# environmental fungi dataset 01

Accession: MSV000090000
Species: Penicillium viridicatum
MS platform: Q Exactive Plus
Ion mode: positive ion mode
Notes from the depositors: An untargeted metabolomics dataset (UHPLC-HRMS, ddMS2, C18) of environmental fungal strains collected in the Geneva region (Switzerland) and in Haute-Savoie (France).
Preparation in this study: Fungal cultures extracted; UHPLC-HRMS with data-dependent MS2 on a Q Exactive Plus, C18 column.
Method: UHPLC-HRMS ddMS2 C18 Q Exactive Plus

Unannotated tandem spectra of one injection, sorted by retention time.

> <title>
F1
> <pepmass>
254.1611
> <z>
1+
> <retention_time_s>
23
pico 70.0659 intens. 12; pico 98.0605 intens. 9; pico 125.0711 intens. 11; pico 167.1180 intens. 13; pico 194.1288 intens. 7; pico 195.1128 intens. 62; pico 237.1348 intens. 4; pico 254.1611 intens. 100

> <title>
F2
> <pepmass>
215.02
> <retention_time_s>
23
pico 55.0549 intens. 3; pico 70.0659 intens. 100; pico 72.0815 intens. 18; pico 84.0449 intens. 4; pico 84.0815 intens. 7; pico 86.0970 intens. 17; pico 116.0707 intens. 3; pico 125.0708 intens. 3; pico 129.1022 intens. 4; pico 169.0603 intens. 6;
pico 187.0696 intens. 3; pico 187.1444 intens. 4; pico 197.0813 intens. 3; pico 198.0949 intens. 5; pico 215.0162 intens. 88

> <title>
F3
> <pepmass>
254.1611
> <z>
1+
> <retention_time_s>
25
pico 70.0659 intens. 12; pico 98.0605 intens. 10; pico 125.0711 intens. 13; pico 167.1179 intens. 15; pico 194.1290 intens. 7; pico 195.1128 intens. 59; pico 237.1347 intens. 5; pico 254.1611 intens. 100

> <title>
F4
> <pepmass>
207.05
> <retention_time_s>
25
pico 57.0343 intens. 4; pico 68.9978 intens. 22; pico 70.0659 intens. 7; pico 84.0814 intens. 5; pico 86.0970 intens. 5; pico 101.0238 intens. 23; pico 111.0080 intens. 17; pico 119.0342 intens. 21; pico 129.0184 intens. 28; pico 139.0026 intens. 27;
pico 143.0339 intens. 100; pico 157.0132 intens. 29; pico 171.0288 intens. 22

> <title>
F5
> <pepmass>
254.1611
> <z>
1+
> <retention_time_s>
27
pico 70.0659 intens. 9; pico 98.0606 intens. 9; pico 125.0713 intens. 11; pico 167.1180 intens. 12; pico 194.1291 intens. 7; pico 195.1130 intens. 58; pico 237.1345 intens. 4; pico 254.1613 intens. 100

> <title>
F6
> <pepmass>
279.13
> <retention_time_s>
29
pico 70.0659 intens. 100; pico 107.0496 intens. 5; pico 149.0235 intens. 15; pico 261.0870 intens. 7; pico 279.1336 intens. 23

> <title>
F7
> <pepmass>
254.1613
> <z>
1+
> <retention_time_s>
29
pico 70.0659 intens. 12; pico 98.0605 intens. 11; pico 125.0712 intens. 12; pico 167.1180 intens. 16; pico 194.1289 intens. 7; pico 195.1129 intens. 61; pico 237.1347 intens. 4; pico 254.1612 intens. 100

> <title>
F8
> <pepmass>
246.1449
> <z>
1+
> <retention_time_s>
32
pico 69.0706 intens. 36; pico 70.0295 intens. 13; pico 70.0658 intens. 24; pico 72.0813 intens. 16; pico 84.0815 intens. 31; pico 85.0403 intens. 13; pico 86.0970 intens. 97; pico 87.0558 intens. 54; pico 98.0242 intens. 14; pico 110.0240 intens. 30;
pico 113.1077 intens. 24; pico 129.1024 intens. 15; pico 132.1017 intens. 22; pico 141.1023 intens. 44; pico 143.1179 intens. 82; pico 166.0863 intens. 54; pico 171.1125 intens. 20; pico 182.1008 intens. 28; pico 187.1077 intens. 71; pico 200.1397 intens. 29;
pico 212.0916 intens. 100; pico 229.1181 intens. 53

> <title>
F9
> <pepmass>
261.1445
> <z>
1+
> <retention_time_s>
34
pico 67.0550 intens. 13; pico 69.0705 intens. 7; pico 70.0659 intens. 43; pico 71.0499 intens. 9; pico 84.0451 intens. 41; pico 84.0814 intens. 13; pico 86.0607 intens. 29; pico 86.0970 intens. 55; pico 95.0497 intens. 9; pico 102.0553 intens. 7;
pico 113.0601 intens. 44; pico 114.0554 intens. 30; pico 116.0710 intens. 22; pico 129.0658 intens. 7; pico 131.0816 intens. 100; pico 132.0658 intens. 11; pico 132.1020 intens. 22; pico 149.0922 intens. 38; pico 197.1284 intens. 56; pico 225.1229 intens. 7;
pico 243.1337 intens. 37; pico 261.1458 intens. 12

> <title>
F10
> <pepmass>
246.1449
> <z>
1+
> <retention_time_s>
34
pico 69.0706 intens. 29; pico 70.0659 intens. 15; pico 72.0816 intens. 16; pico 84.0814 intens. 21; pico 86.0971 intens. 79; pico 87.0559 intens. 51; pico 98.0241 intens. 12; pico 110.0240 intens. 32; pico 113.1078 intens. 22; pico 129.1023 intens. 12;
pico 132.1020 intens. 19; pico 141.1024 intens. 41; pico 143.1179 intens. 44; pico 166.0862 intens. 54; pico 182.1007 intens. 24; pico 183.1131 intens. 14; pico 187.1077 intens. 64; pico 200.1395 intens. 35; pico 211.1073 intens. 11; pico 212.0918 intens. 100;
pico 229.1183 intens. 57; pico 246.1445 intens. 13

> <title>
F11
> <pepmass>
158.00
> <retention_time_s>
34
pico 70.0659 intens. 11; pico 78.9977 intens. 14; pico 84.0451 intens. 16; pico 97.0081 intens. 44; pico 106.9924 intens. 27; pico 112.0760 intens. 32; pico 116.0709 intens. 3; pico 125.0027 intens. 100; pico 139.0184 intens. 5; pico 158.0031 intens. 3

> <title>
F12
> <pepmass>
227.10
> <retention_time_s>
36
pico 70.0659 intens. 100; pico 84.0451 intens. 70; pico 116.0709 intens. 75; pico 181.0972 intens. 42; pico 209.0921 intens. 70; pico 227.1027 intens. 41

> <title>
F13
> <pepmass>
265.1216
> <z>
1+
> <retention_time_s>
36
pico 56.0504 intens. 16; pico 59.0500 intens. 15; pico 61.0115 intens. 22; pico 69.0342 intens. 3; pico 70.0659 intens. 8; pico 71.0500 intens. 10; pico 72.0814 intens. 5; pico 84.0450 intens. 3; pico 84.0814 intens. 5; pico 86.0970 intens. 8;
pico 87.0268 intens. 6; pico 89.0604 intens. 16; pico 104.0533 intens. 48; pico 116.0709 intens. 22; pico 129.1027 intens. 4; pico 133.0320 intens. 39; pico 136.0755 intens. 4; pico 150.0585 intens. 72; pico 154.0861 intens. 8; pico 202.0894 intens. 12;
pico 248.0952 intens. 100; pico 265.1212 intens. 54

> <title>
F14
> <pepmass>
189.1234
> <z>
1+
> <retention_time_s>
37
pico 86.0971 intens. 100; pico 132.1020 intens. 72; pico 143.1180 intens. 48; pico 189.1237 intens. 6

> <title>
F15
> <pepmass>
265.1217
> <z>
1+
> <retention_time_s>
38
pico 56.0503 intens. 15; pico 59.0500 intens. 14; pico 61.0115 intens. 21; pico 70.0659 intens. 10; pico 71.0498 intens. 8; pico 72.0817 intens. 4; pico 84.0814 intens. 5; pico 86.0972 intens. 6; pico 87.0269 intens. 6; pico 89.0603 intens. 12;
pico 102.0553 intens. 3; pico 104.0533 intens. 44; pico 116.0709 intens. 25; pico 133.0318 intens. 36; pico 150.0584 intens. 65; pico 154.0861 intens. 6; pico 202.0895 intens. 14; pico 248.0952 intens. 100; pico 265.1212 intens. 46

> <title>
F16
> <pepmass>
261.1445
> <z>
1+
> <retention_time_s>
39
pico 56.0504 intens. 5; pico 69.0705 intens. 4; pico 70.0659 intens. 14; pico 84.0450 intens. 70; pico 84.0815 intens. 8; pico 86.0607 intens. 6; pico 86.0970 intens. 100; pico 87.1004 intens. 4; pico 102.0555 intens. 12; pico 113.0602 intens. 9;
pico 114.0553 intens. 6; pico 116.0710 intens. 6; pico 129.0660 intens. 3; pico 131.0817 intens. 24; pico 132.1021 intens. 49; pico 148.0606 intens. 7; pico 149.0919 intens. 8; pico 197.1285 intens. 66; pico 225.1233 intens. 8; pico 243.1339 intens. 78;
pico 261.1458 intens. 6

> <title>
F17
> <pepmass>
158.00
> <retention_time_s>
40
pico 70.0659 intens. 10; pico 78.9977 intens. 15; pico 97.0081 intens. 48; pico 98.0686 intens. 3; pico 106.9924 intens. 27; pico 112.0760 intens. 8; pico 125.0027 intens. 100; pico 139.0183 intens. 5

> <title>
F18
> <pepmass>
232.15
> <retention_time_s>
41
pico 60.0816 intens. 9; pico 84.0815 intens. 3; pico 85.0290 intens. 100; pico 173.0808 intens. 18

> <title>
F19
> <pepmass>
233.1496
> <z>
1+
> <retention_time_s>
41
pico 59.0500 intens. 10; pico 71.0499 intens. 5; pico 72.0815 intens. 22; pico 74.0608 intens. 22; pico 82.0658 intens. 6; pico 86.0971 intens. 4; pico 89.0603 intens. 14; pico 116.0709 intens. 8; pico 118.0866 intens. 17; pico 132.1019 intens. 5;
pico 170.1175 intens. 32; pico 216.1231 intens. 100; pico 233.1494 intens. 26

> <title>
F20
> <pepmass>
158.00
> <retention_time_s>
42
pico 70.0659 intens. 4; pico 78.9977 intens. 15; pico 84.0815 intens. 3; pico 97.0081 intens. 50; pico 106.9924 intens. 28; pico 112.0763 intens. 4; pico 125.0027 intens. 100; pico 139.0182 intens. 5

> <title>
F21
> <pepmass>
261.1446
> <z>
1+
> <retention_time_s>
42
pico 56.0504 intens. 4; pico 65.9369 intens. 5; pico 65.9407 intens. 6; pico 70.0658 intens. 13; pico 84.0450 intens. 90; pico 84.0816 intens. 10; pico 86.0606 intens. 6; pico 86.0970 intens. 100; pico 87.1002 intens. 10; pico 102.0554 intens. 16;
pico 113.0600 intens. 7; pico 114.0551 intens. 5; pico 116.0707 intens. 5; pico 131.0816 intens. 14; pico 132.1020 intens. 65; pico 149.0923 intens. 5; pico 197.1285 intens. 85; pico 225.1235 intens. 8; pico 243.1339 intens. 96; pico 261.1448 intens. 5

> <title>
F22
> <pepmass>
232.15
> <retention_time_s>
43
pico 60.0816 intens. 9; pico 70.0660 intens. 4; pico 84.0814 intens. 4; pico 85.0291 intens. 100; pico 173.0807 intens. 18

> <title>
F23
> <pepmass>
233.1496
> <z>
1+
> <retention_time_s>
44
pico 59.0500 intens. 10; pico 71.0499 intens. 5; pico 72.0815 intens. 23; pico 74.0608 intens. 15; pico 82.0658 intens. 6; pico 86.0970 intens. 5; pico 89.0603 intens. 14; pico 116.0708 intens. 6; pico 118.0865 intens. 16; pico 132.1019 intens. 3;
pico 170.1176 intens. 31; pico 216.1232 intens. 100; pico 233.1495 intens. 25

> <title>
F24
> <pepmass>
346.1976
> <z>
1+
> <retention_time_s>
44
pico 55.0550 intens. 5; pico 69.0707 intens. 8; pico 70.0658 intens. 6; pico 72.0815 intens. 61; pico 86.0971 intens. 100; pico 185.1649 intens. 59; pico 213.1598 intens. 76; pico 233.1127 intens. 10; pico 247.1288 intens. 5; pico 346.1975 intens. 20

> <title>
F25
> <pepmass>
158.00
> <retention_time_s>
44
pico 78.9977 intens. 15; pico 84.0814 intens. 3; pico 97.0081 intens. 49; pico 106.9924 intens. 29; pico 125.0027 intens. 100; pico 139.0182 intens. 5

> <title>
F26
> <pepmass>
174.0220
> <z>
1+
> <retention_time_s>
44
pico 111.9855 intens. 5; pico 129.9959 intens. 9; pico 156.0114 intens. 100; pico 174.0220 intens. 66

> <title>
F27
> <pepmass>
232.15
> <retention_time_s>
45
pico 60.0816 intens. 11; pico 70.0659 intens. 3; pico 84.0813 intens. 4; pico 85.0291 intens. 100; pico 86.0972 intens. 11; pico 87.1003 intens. 6; pico 173.0810 intens. 20

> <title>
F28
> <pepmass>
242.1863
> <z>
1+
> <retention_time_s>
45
pico 69.0707 intens. 5; pico 70.0659 intens. 6; pico 84.0814 intens. 27; pico 85.0403 intens. 12; pico 86.0970 intens. 23; pico 96.0815 intens. 4; pico 112.0760 intens. 9; pico 113.0349 intens. 4; pico 113.1076 intens. 11; pico 129.1027 intens. 9;
pico 141.1024 intens. 14; pico 152.1431 intens. 7; pico 197.1651 intens. 12; pico 225.1598 intens. 100; pico 242.1862 intens. 99

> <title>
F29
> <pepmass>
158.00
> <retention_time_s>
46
pico 78.9977 intens. 15; pico 97.0081 intens. 48; pico 106.9924 intens. 27; pico 125.0028 intens. 100; pico 139.0182 intens. 5

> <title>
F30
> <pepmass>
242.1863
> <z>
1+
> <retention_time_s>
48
pico 69.0706 intens. 4; pico 70.0658 intens. 3; pico 84.0814 intens. 20; pico 85.0403 intens. 9; pico 86.0970 intens. 16; pico 112.0761 intens. 7; pico 113.0348 intens. 4; pico 113.1076 intens. 12; pico 129.1024 intens. 6; pico 141.1023 intens. 14;
pico 152.1435 intens. 6; pico 169.0969 intens. 3; pico 197.1646 intens. 11; pico 225.1597 intens. 87; pico 242.1862 intens. 100

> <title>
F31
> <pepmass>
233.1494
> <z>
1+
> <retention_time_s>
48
pico 56.0503 intens. 4; pico 59.0500 intens. 10; pico 70.0657 intens. 5; pico 71.0498 intens. 5; pico 72.0815 intens. 27; pico 74.0608 intens. 19; pico 82.0658 intens. 5; pico 84.0813 intens. 7; pico 85.0291 intens. 5; pico 86.0970 intens. 23;
pico 87.1005 intens. 6; pico 89.0603 intens. 15; pico 116.0709 intens. 10; pico 118.0864 intens. 17; pico 120.0811 intens. 5; pico 132.1021 intens. 6; pico 170.1175 intens. 34; pico 187.1442 intens. 5; pico 216.1231 intens. 100; pico 233.1492 intens. 27

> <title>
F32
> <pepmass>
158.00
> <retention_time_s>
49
pico 78.9977 intens. 15; pico 97.0081 intens. 46; pico 106.9924 intens. 27; pico 112.0761 intens. 3; pico 125.0027 intens. 100; pico 139.0183 intens. 5

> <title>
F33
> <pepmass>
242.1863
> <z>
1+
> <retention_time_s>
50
pico 69.0707 intens. 4; pico 84.0814 intens. 29; pico 85.0403 intens. 10; pico 86.0971 intens. 19; pico 112.0761 intens. 9; pico 113.0350 intens. 5; pico 113.1077 intens. 15; pico 129.1023 intens. 6; pico 141.1023 intens. 16; pico 152.1435 intens. 6;
pico 169.0968 intens. 4; pico 197.1650 intens. 13; pico 225.1598 intens. 100; pico 242.1862 intens. 100

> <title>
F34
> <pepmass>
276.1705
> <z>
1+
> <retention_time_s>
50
pico 60.0451 intens. 5; pico 70.0659 intens. 6; pico 72.0814 intens. 3; pico 84.0814 intens. 24; pico 86.0970 intens. 11; pico 91.0547 intens. 34; pico 112.0760 intens. 6; pico 113.0349 intens. 3; pico 117.0661 intens. 3; pico 120.0810 intens. 23;
pico 129.1025 intens. 8; pico 130.0651 intens. 6; pico 132.1018 intens. 6; pico 145.0608 intens. 5; pico 175.0866 intens. 10; pico 186.1280 intens. 5; pico 189.1235 intens. 3; pico 203.0820 intens. 4; pico 231.1496 intens. 10; pico 259.1440 intens. 83;
pico 276.1709 intens. 100

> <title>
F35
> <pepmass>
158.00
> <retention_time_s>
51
pico 78.9977 intens. 15; pico 97.0081 intens. 50; pico 98.0605 intens. 3; pico 106.9924 intens. 28; pico 112.0761 intens. 6; pico 125.0027 intens. 100; pico 139.0183 intens. 5

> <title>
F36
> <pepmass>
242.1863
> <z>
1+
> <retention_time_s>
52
pico 69.0706 intens. 3; pico 70.0659 intens. 3; pico 84.0815 intens. 23; pico 85.0403 intens. 8; pico 86.0971 intens. 17; pico 112.0760 intens. 8; pico 113.0350 intens. 4; pico 113.1077 intens. 13; pico 129.1024 intens. 6; pico 141.1023 intens. 14;
pico 152.1434 intens. 5; pico 169.0973 intens. 4; pico 197.1651 intens. 11; pico 225.1598 intens. 90; pico 242.1863 intens. 100

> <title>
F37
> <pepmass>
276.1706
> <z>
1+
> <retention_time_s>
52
pico 70.0660 intens. 8; pico 84.0814 intens. 29; pico 86.0970 intens. 8; pico 91.0548 intens. 39; pico 112.0760 intens. 8; pico 113.0349 intens. 5; pico 120.0810 intens. 30; pico 129.1025 intens. 7; pico 130.0652 intens. 4; pico 175.0864 intens. 11;
pico 186.1276 intens. 6; pico 203.0815 intens. 4; pico 231.1493 intens. 11; pico 259.1441 intens. 90; pico 276.1707 intens. 100

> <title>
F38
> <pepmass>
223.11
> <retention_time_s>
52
pico 73.0476 intens. 20; pico 91.0580 intens. 15; pico 120.0810 intens. 25; pico 166.0860 intens. 15; pico 169.0349 intens. 3; pico 176.9858 intens. 3; pico 177.1023 intens. 7; pico 191.0013 intens. 5; pico 207.0317 intens. 22; pico 209.0116 intens. 100

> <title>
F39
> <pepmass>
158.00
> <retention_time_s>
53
pico 78.9977 intens. 15; pico 97.0081 intens. 49; pico 106.9924 intens. 28; pico 112.0761 intens. 3; pico 125.0028 intens. 100; pico 139.0184 intens. 5

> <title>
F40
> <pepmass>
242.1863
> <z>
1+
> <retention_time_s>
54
pico 69.0705 intens. 4; pico 70.0659 intens. 6; pico 84.0815 intens. 25; pico 85.0403 intens. 9; pico 86.0971 intens. 26; pico 112.0761 intens. 8; pico 113.0349 intens. 4; pico 113.1077 intens. 14; pico 129.1023 intens. 11; pico 141.1022 intens. 15;
pico 152.1430 intens. 5; pico 197.1650 intens. 11; pico 225.1598 intens. 92; pico 242.1863 intens. 100

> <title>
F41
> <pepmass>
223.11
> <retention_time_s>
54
pico 73.0476 intens. 21; pico 91.0581 intens. 12; pico 120.0812 intens. 32; pico 166.0863 intens. 22; pico 177.1030 intens. 9; pico 192.9799 intens. 3; pico 207.0320 intens. 18; pico 209.0118 intens. 100

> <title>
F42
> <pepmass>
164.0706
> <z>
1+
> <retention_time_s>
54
pico 90.9482 intens. 3; pico 91.0548 intens. 71; pico 93.0705 intens. 13; pico 95.0497 intens. 4; pico 103.0548 intens. 9; pico 109.0651 intens. 3; pico 119.0494 intens. 33; pico 121.0651 intens. 100; pico 136.0758 intens. 63; pico 146.0600 intens. 4;
pico 164.0705 intens. 14

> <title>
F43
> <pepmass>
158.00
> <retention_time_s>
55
pico 78.9977 intens. 14; pico 97.0081 intens. 47; pico 106.9924 intens. 25; pico 107.0496 intens. 3; pico 125.0028 intens. 100; pico 139.0182 intens. 6

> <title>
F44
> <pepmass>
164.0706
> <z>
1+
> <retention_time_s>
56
pico 91.0548 intens. 71; pico 93.0704 intens. 11; pico 95.0498 intens. 3; pico 103.0547 intens. 8; pico 119.0495 intens. 37; pico 121.0651 intens. 100; pico 136.0758 intens. 62; pico 146.0600 intens. 4; pico 164.0706 intens. 14

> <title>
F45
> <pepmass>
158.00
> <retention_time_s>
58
pico 78.9977 intens. 14; pico 97.0082 intens. 46; pico 106.9924 intens. 28; pico 107.0496 intens. 6; pico 125.0028 intens. 100; pico 139.0181 intens. 6

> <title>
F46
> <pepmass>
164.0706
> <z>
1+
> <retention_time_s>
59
pico 91.0548 intens. 69; pico 93.0704 intens. 14; pico 95.0497 intens. 3; pico 103.0546 intens. 8; pico 118.0655 intens. 3; pico 119.0494 intens. 35; pico 121.0651 intens. 100; pico 136.0758 intens. 58; pico 146.0602 intens. 4; pico 164.0705 intens. 13

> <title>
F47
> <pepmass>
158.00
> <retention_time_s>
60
pico 78.9977 intens. 14; pico 97.0082 intens. 47; pico 106.9924 intens. 29; pico 107.0497 intens. 5; pico 125.0028 intens. 100; pico 139.0183 intens. 4

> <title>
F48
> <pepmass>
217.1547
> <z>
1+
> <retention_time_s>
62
pico 69.0342 intens. 4; pico 69.0706 intens. 12; pico 86.0607 intens. 32; pico 86.0970 intens. 31; pico 98.0606 intens. 5; pico 132.1020 intens. 22; pico 154.1226 intens. 37; pico 200.1281 intens. 100; pico 217.1547 intens. 16

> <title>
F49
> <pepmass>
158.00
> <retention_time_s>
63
pico 78.9977 intens. 14; pico 97.0081 intens. 45; pico 106.9924 intens. 26; pico 125.0027 intens. 100; pico 139.0181 intens. 6

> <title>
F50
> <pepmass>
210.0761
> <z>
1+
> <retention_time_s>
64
pico 91.0548 intens. 43; pico 93.0705 intens. 6; pico 95.0496 intens. 4; pico 103.0547 intens. 4; pico 116.9665 intens. 5; pico 119.0495 intens. 26; pico 121.0651 intens. 76; pico 123.0443 intens. 12; pico 136.0758 intens. 100; pico 144.9610 intens. 5;
pico 147.0443 intens. 8; pico 158.9767 intens. 5; pico 164.0706 intens. 75; pico 164.1071 intens. 5; pico 165.0547 intens. 27; pico 182.0813 intens. 7; pico 192.1019 intens. 4

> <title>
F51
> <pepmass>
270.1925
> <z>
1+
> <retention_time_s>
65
pico 60.0564 intens. 1; pico 70.0659 intens. 6; pico 71.0499 intens. 2; pico 85.0404 intens. 2; pico 86.0970 intens. 7; pico 98.0606 intens. 19; pico 110.0605 intens. 2; pico 113.1075 intens. 2; pico 138.1278 intens. 5; pico 141.1023 intens. 3;
pico 166.1227 intens. 4; pico 182.1653 intens. 2; pico 183.1493 intens. 17; pico 211.1442 intens. 40; pico 242.1968 intens. 1; pico 253.1658 intens. 8; pico 270.1925 intens. 100

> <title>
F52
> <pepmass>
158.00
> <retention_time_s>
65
pico 78.9978 intens. 13; pico 97.0082 intens. 47; pico 106.9924 intens. 27; pico 125.0028 intens. 100; pico 139.0183 intens. 5

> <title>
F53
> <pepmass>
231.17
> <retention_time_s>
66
pico 70.0658 intens. 8; pico 72.0816 intens. 26; pico 84.0814 intens. 3; pico 86.0971 intens. 100; pico 118.0867 intens. 3; pico 185.1653 intens. 4; pico 231.1709 intens. 11

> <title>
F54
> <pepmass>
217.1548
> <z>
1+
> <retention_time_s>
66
pico 69.0343 intens. 4; pico 69.0707 intens. 11; pico 86.0607 intens. 30; pico 86.0971 intens. 26; pico 98.0605 intens. 3; pico 132.1021 intens. 21; pico 154.1227 intens. 33; pico 200.1282 intens. 100; pico 217.1548 intens. 14

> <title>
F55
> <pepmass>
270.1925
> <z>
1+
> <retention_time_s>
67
pico 60.0564 intens. 2; pico 70.0659 intens. 7; pico 71.0497 intens. 1; pico 84.0814 intens. 1; pico 85.0403 intens. 2; pico 86.0971 intens. 6; pico 98.0606 intens. 18; pico 110.0606 intens. 2; pico 112.0872 intens. 2; pico 113.1079 intens. 2;
pico 138.1279 intens. 5; pico 141.1024 intens. 3; pico 157.1084 intens. 1; pico 166.1226 intens. 4; pico 183.1493 intens. 17; pico 210.1603 intens. 1; pico 211.1441 intens. 36; pico 242.1979 intens. 3; pico 253.1660 intens. 8; pico 270.1926 intens. 100

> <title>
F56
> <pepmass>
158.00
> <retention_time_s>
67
pico 78.9977 intens. 14; pico 97.0081 intens. 49; pico 106.9924 intens. 26; pico 125.0027 intens. 100; pico 130.0500 intens. 18; pico 139.0183 intens. 6

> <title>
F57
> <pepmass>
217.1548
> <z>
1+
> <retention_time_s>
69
pico 69.0343 intens. 4; pico 69.0706 intens. 10; pico 86.0607 intens. 28; pico 86.0971 intens. 26; pico 98.0605 intens. 5; pico 132.1020 intens. 21; pico 154.1226 intens. 37; pico 200.1281 intens. 100; pico 217.1545 intens. 15

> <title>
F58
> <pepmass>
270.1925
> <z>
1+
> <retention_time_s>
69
pico 60.0564 intens. 1; pico 70.0659 intens. 8; pico 71.0498 intens. 1; pico 85.0402 intens. 2; pico 86.0971 intens. 6; pico 98.0606 intens. 16; pico 110.0605 intens. 3; pico 112.0874 intens. 2; pico 113.1077 intens. 3; pico 138.1278 intens. 4;
pico 141.1025 intens. 3; pico 157.1084 intens. 2; pico 166.1227 intens. 3; pico 182.1653 intens. 1; pico 183.1494 intens. 16; pico 210.1608 intens. 1; pico 211.1442 intens. 36; pico 225.1710 intens. 1; pico 242.1976 intens. 4; pico 253.1657 intens. 9;
pico 270.1925 intens. 100

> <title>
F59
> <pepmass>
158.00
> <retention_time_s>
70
pico 78.9977 intens. 16; pico 87.0083 intens. 4; pico 97.0082 intens. 50; pico 106.9924 intens. 28; pico 125.0028 intens. 100; pico 130.0501 intens. 28; pico 139.0183 intens. 5

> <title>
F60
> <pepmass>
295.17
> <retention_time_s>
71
pico 69.0707 intens. 10; pico 73.0474 intens. 3; pico 84.0450 intens. 4; pico 84.0814 intens. 4; pico 86.0971 intens. 100; pico 91.0581 intens. 9; pico 112.0509 intens. 3; pico 120.0811 intens. 7; pico 129.1024 intens. 4; pico 136.0762 intens. 4;
pico 166.0864 intens. 5; pico 182.0812 intens. 8; pico 187.1074 intens. 4; pico 225.0428 intens. 20; pico 227.0220 intens. 6; pico 231.1136 intens. 3; pico 277.1178 intens. 6
